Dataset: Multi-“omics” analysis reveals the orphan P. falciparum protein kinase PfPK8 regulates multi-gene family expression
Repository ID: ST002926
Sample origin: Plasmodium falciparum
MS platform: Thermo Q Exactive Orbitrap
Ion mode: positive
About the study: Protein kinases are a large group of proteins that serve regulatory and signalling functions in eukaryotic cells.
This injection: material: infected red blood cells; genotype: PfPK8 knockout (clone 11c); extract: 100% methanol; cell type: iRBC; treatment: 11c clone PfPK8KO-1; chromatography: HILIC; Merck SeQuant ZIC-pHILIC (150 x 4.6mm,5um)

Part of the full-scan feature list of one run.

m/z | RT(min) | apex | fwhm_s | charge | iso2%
291.155 | 21.06 | 1.3e5 | 20 | - | -
179.128 | 21.08 | 1.5e6 | 14 | 2 | -
273.144 | 21.16 | 1.4e5 | 30 | - | -
233.042 | 21.16 | 1.2e5 | 133 | - | -
331.148 | 21.18 | 5.7e5 | 29 | - | -
105.030 | 21.18 | 1.3e5 | 6 | - | -
120.966 | 21.18 | 1.2e5 | 5 | - | -
257.933 | 21.26 | 1.3e5 | 12 | - | -
104.107 | 21.47 | 1.8e5 | 93 | - | -
298.187 | 21.49 | 2.5e5 | 16 | - | -
340.303 | 21.49 | 2.4e5 | 16 | - | -
130.086 | 21.49 | 1.4e5 | 16 | - | -
123.040 | 21.75 | 3.6e5 | 194 | - | -
340.303 | 21.75 | 2.2e5 | 21 | - | -
97.991 | 21.75 | 1.5e5 | 120 | - | -
246.181 | 21.89 | 1.2e6 | 11 | 1 | -
133.086 | 21.94 | 1.9e5 | 36 | - | -
115.087 | 21.97 | 4.7e5 | 14 | 1 | -
155.079 | 21.97 | 3.5e5 | 11 | 1 | -
146.165 | 22.03 | 2.7e5 | 146 | 1 | -
252.163 | 22.06 | 5.4e5 | 10 | 2 | -
161.128 | 22.12 | 6.3e5 | 12 | 1 | -
189.135 | 22.33 | 3.9e5 | 15 | 1 | -
255.098 | 22.45 | 3.3e5 | 26 | 1 | -
209.075 | 22.52 | 1.3e5 | 7 | - | -
210.109 | 22.56 | 2.7e5 | 27 | - | -
147.129 | 22.59 | 3.7e5 | 5 | - | -
170.098 | 22.59 | 1.6e5 | 22 | - | -
337.169 | 22.59 | 1.2e5 | 22 | - | -
130.096 | 22.61 | 1.5e5 | 4 | - | -
391.185 | 22.62 | 3.0e5 | 16 | - | -
147.092 | 22.62 | 1.9e5 | 10 | - | -
337.183 | 22.62 | 1.7e5 | 15 | - | -
358.201 | 22.62 | 1.5e5 | 19 | - | -
147.132 | 22.64 | 2.6e5 | 9 | - | -
185.069 | 22.66 | 4.8e5 | 22 | - | -
461.293 | 22.66 | 3.0e5 | 13 | - | -
607.399 | 22.66 | 1.4e5 | 9 | 1 | -
315.187 | 22.67 | 4.4e5 | 17 | 1 | 22
315.201 | 22.69 | 5.8e5 | 15 | 1 | -
191.103 | 22.69 | 5.5e5 | 13 | 1 | -
129.102 | 22.69 | 4.4e5 | 15 | - | -
148.110 | 22.69 | 4.1e5 | 15 | - | -
331.165 | 22.69 | 2.3e5 | 17 | - | -
413.166 | 22.69 | 1.5e5 | 21 | 1 | -
629.379 | 22.69 | 1.3e5 | 13 | - | -
623.376 | 22.69 | 1.2e5 | 11 | 1 | -
147.101 | 22.71 | 8.5e5 | 14 | 1 | -
477.271 | 22.71 | 2.7e5 | 13 | 1 | -
130.077 | 22.71 | 1.5e5 | 7 | - | -
147.103 | 22.73 | 7.7e5 | 11 | 1 | -
147.093 | 22.73 | 3.1e5 | 5 | - | -
645.356 | 22.73 | 1.3e5 | 13 | 1 | -
147.125 | 22.74 | 1.1e6 | 10 | 1 | -
147.065 | 22.74 | 1.6e5 | 14 | - | -
340.304 | 22.74 | 1.4e5 | 16 | 2 | -
559.269 | 22.74 | 1.3e5 | 16 | 1 | -
483.276 | 22.76 | 1.4e5 | 16 | 1 | -
130.097 | 22.79 | 1.3e5 | 4 | - | -
191.077 | 22.81 | 2.7e5 | 27 | - | -
226.086 | 22.83 | 1.3e5 | 25 | - | -
209.075 | 22.86 | 1.3e5 | 14 | 1 | 18
205.068 | 22.93 | 1.3e5 | 33 | - | -
217.068 | 23.22 | 1.9e5 | 31 | 1 | -
175.106 | 23.60 | 1.1e6 | 14 | - | -
175.144 | 23.60 | 3.9e5 | 12 | - | -
175.099 | 23.62 | 1.1e6 | 12 | - | -
350.234 | 23.62 | 5.1e5 | 15 | - | -
213.075 | 23.62 | 2.0e5 | 26 | - | -
447.199 | 23.62 | 1.7e5 | 19 | - | -
386.207 | 23.62 | 1.3e5 | 23 | - | -
197.101 | 23.64 | 8.4e5 | 27 | - | -
371.215 | 23.64 | 7.0e5 | 18 | - | -
523.342 | 23.65 | 4.8e5 | 11 | 1 | -
545.320 | 23.65 | 2.7e5 | 15 | 1 | -
387.182 | 23.65 | 1.3e5 | 19 | - | -
176.116 | 23.67 | 8.6e5 | 21 | - | -
219.109 | 23.67 | 4.9e5 | 19 | 1 | -
158.092 | 23.67 | 2.2e5 | 20 | - | -
719.433 | 23.67 | 2.1e5 | 13 | 1 | 8
130.097 | 23.67 | 1.8e5 | 21 | - | -
697.453 | 23.67 | 1.8e5 | 12 | 1 | -
561.291 | 23.67 | 1.4e5 | 14 | - | -
238.115 | 23.75 | 2.9e5 | 28 | - | -
175.106 | 23.84 | 5.6e5 | 7 | - | -
219.083 | 23.84 | 1.7e5 | 30 | - | -
239.139 | 24.88 | 1.5e5 | 139 | - | -
186.944 | 25.81 | 1.5e5 | 10 | 1 | 14
292.908 | 25.85 | 1.3e5 | 9 | 1 | 16
217.068 | 25.88 | 2.4e5 | 31 | 1 | -
205.068 | 25.88 | 2.2e5 | 27 | - | -
413.289 | 25.93 | 2.7e5 | 32 | 2 | -
128.945 | 26.02 | 4.0e5 | 4 | - | -
168.927 | 26.09 | 1.7e5 | 8 | - | -
422.891 | 26.14 | 3.8e5 | 16 | - | -
476.375 | 26.14 | 1.4e5 | 5 | - | -
453.892 | 26.15 | 3.3e5 | 10 | - | -
168.965 | 26.15 | 2.3e5 | 7 | - | -
234.949 | 26.15 | 1.7e5 | 9 | - | -
340.839 | 26.15 | 1.2e5 | 6 | - | -
128.943 | 26.17 | 1.0e6 | 11 | - | -
128.962 | 26.17 | 7.6e5 | 11 | - | -
465.886 | 26.17 | 3.7e5 | 15 | - | -
780.799 | 26.17 | 3.6e5 | 15 | - | -
168.931 | 26.17 | 3.0e5 | 12 | - | -
655.832 | 26.17 | 2.9e5 | 11 | - | -
234.893 | 26.17 | 2.7e5 | 13 | - | -
342.886 | 26.17 | 2.4e5 | 17 | - | -
625.796 | 26.17 | 2.3e5 | 8 | - | -
307.896 | 26.17 | 2.2e5 | 10 | - | -
274.879 | 26.17 | 1.7e5 | 7 | - | -
467.346 | 26.17 | 1.4e5 | 5 | - | -
413.265 | 26.17 | 1.3e5 | 13 | - | -
318.862 | 26.17 | 1.3e5 | 5 | - | -
360.894 | 26.18 | 4.3e5 | 12 | - | -
592.798 | 26.18 | 3.8e5 | 18 | - | -
455.865 | 26.18 | 3.3e5 | 16 | - | -
329.891 | 26.18 | 3.0e5 | 7 | - | -
128.970 | 26.18 | 3.0e5 | 11 | - | -
391.891 | 26.18 | 2.3e5 | 11 | - | -
580.367 | 26.18 | 2.3e5 | 15 | 2 | -
1053.259 | 26.18 | 2.1e5 | 9 | - | -
447.348 | 26.18 | 2.0e5 | 16 | - | -
88.979 | 26.18 | 1.6e5 | 7 | - | -
718.801 | 26.18 | 1.6e5 | 6 | - | -
465.385 | 26.18 | 1.5e5 | 9 | - | -
395.215 | 26.18 | 1.4e5 | 6 | - | -
613.339 | 26.18 | 1.4e5 | 13 | - | -
916.295 | 26.18 | 1.3e5 | 10 | - | -
813.776 | 26.18 | 1.3e5 | 7 | - | -
621.856 | 26.20 | 1.5e6 | 14 | 1 | -
676.811 | 26.20 | 1.2e6 | 15 | 1 | -
413.860 | 26.20 | 1.1e6 | 14 | - | -
592.829 | 26.20 | 1.1e6 | 15 | 1 | -
537.874 | 26.20 | 1.0e6 | 16 | 1 | -
475.874 | 26.20 | 9.2e5 | 15 | 1 | -
769.812 | 26.20 | 8.9e5 | 14 | - | -
658.774 | 26.20 | 8.5e5 | 15 | - | -
466.845 | 26.20 | 8.2e5 | 12 | - | -
811.803 | 26.20 | 8.0e5 | 14 | - | -
926.786 | 26.20 | 7.2e5 | 14 | 1 | -
495.883 | 26.20 | 6.5e5 | 12 | - | -
698.797 | 26.20 | 6.5e5 | 14 | - | -
873.804 | 26.20 | 6.1e5 | 14 | 1 | -
895.785 | 26.20 | 5.4e5 | 14 | - | -
1010.769 | 26.20 | 4.9e5 | 11 | 1 | -
234.943 | 26.20 | 4.7e5 | 17 | - | -
497.856 | 26.20 | 4.1e5 | 16 | - | -
234.077 | 26.20 | 3.9e5 | 26 | - | -
915.794 | 26.20 | 3.4e5 | 14 | - | -
717.331 | 26.20 | 3.4e5 | 13 | - | -
675.340 | 26.20 | 2.9e5 | 15 | 2 | -
1032.754 | 26.20 | 2.7e5 | 13 | - | -
748.332 | 26.20 | 2.7e5 | 11 | 2 | -
541.819 | 26.20 | 2.5e5 | 10 | - | -
770.314 | 26.20 | 2.2e5 | 16 | - | -
568.874 | 26.20 | 2.2e5 | 12 | - | -
1147.730 | 26.20 | 2.1e5 | 13 | - | -
927.285 | 26.20 | 2.0e5 | 8 | 2 | -
999.774 | 26.20 | 2.0e5 | 10 | - | -
488.838 | 26.20 | 1.6e5 | 12 | - | -
518.366 | 26.20 | 1.5e5 | 6 | - | -
549.367 | 26.20 | 1.4e5 | 13 | - | -
1127.720 | 26.20 | 1.3e5 | 8 | - | -
380.952 | 26.20 | 1.3e5 | 12 | - | -
738.812 | 26.22 | 1.5e6 | 14 | - | -
486.838 | 26.22 | 1.5e6 | 16 | - | -
590.856 | 26.22 | 1.4e6 | 15 | 1 | -
968.777 | 26.22 | 1.4e6 | 12 | 1 | 9
663.848 | 26.22 | 1.3e6 | 14 | - | -
358.893 | 26.22 | 1.3e6 | 16 | - | -
685.830 | 26.22 | 1.3e6 | 14 | 1 | -
822.794 | 26.22 | 1.2e6 | 14 | - | -
601.847 | 26.22 | 1.2e6 | 12 | - | -
842.803 | 26.22 | 1.1e6 | 13 | 1 | -
705.839 | 26.22 | 1.1e6 | 12 | 1 | -
946.795 | 26.22 | 1.0e6 | 12 | 1 | -
530.828 | 26.22 | 1.0e6 | 15 | - | -
862.813 | 26.22 | 1.0e6 | 12 | 1 | -
727.821 | 26.22 | 1.0e6 | 12 | - | -
1030.777 | 26.22 | 8.4e5 | 12 | 1 | -
853.794 | 26.22 | 7.5e5 | 12 | 1 | -
517.865 | 26.22 | 7.3e5 | 16 | 1 | -
1136.741 | 26.22 | 6.8e5 | 12 | 1 | -
444.874 | 26.22 | 6.7e5 | 13 | - | -
1114.760 | 26.22 | 5.4e5 | 12 | - | -
371.882 | 26.22 | 5.3e5 | 16 | - | -
1074.741 | 26.22 | 5.2e5 | 10 | - | -
499.828 | 26.22 | 4.8e5 | 11 | - | -
393.863 | 26.22 | 4.8e5 | 14 | - | -
433.883 | 26.22 | 4.2e5 | 16 | - | -
435.855 | 26.22 | 4.2e5 | 15 | - | -
782.776 | 26.22 | 3.8e5 | 12 | - | -
1063.749 | 26.22 | 3.7e5 | 10 | - | -
665.819 | 26.22 | 3.5e5 | 11 | - | -
957.786 | 26.22 | 3.2e5 | 10 | - | -
801.314 | 26.22 | 3.1e5 | 12 | 2 | -
728.322 | 26.22 | 2.8e5 | 8 | - | -
603.820 | 26.22 | 2.7e5 | 11 | - | -
875.775 | 26.22 | 2.7e5 | 12 | - | -
